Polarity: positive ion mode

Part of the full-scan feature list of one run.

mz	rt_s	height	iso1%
659.615	1063	3.1e1	-
530.839	1063	2.8e1	-
1249.720	1063	1.9e1	-
991.791	1063	1.4e1	-
619.590	1063	4.6e1	-
565.549	1063	3.7e1	-
1217.765	1063	2.9e1	-
598.618	1063	2.7e1	-
823.521	1063	2.4e1	-
242.925	1063	2.4e1	-
705.824	1063	2.2e1	-
494.460	1063	2.1e1	-
103.958	1064	5.2e1	-
642.598	1064	5.1e1	-
702.681	1064	3.9e1	-
614.572	1064	3.5e1	-
615.553	1064	3.2e1	-
691.683	1064	3.1e1	-
526.535	1064	3.1e1	-
559.491	1064	3.0e1	-
575.538	1064	2.8e1	-
496.485	1064	2.7e1	-
676.668	1064	5.4e1	-
550.526	1064	5.2e1	-
524.506	1064	4.7e1	-
413.268	1064	3.2e1	-
771.835	1064	2.4e1	-
635.886	1064	2.3e1	-
506.463	1064	2.0e1	-
679.675	1065	3.6e1	-
565.540	1065	3.6e1	-
750.774	1065	3.2e1	-
338.345	1065	2.4e1	-
977.779	1065	2.3e1	-
722.417	1065	2.2e1	-
1039.727	1065	2.0e1	-
717.704	1065	2.0e1	-
984.851	1065	1.9e1	-
685.649	1065	1.9e1	-
294.939	1065	1.9e1	-
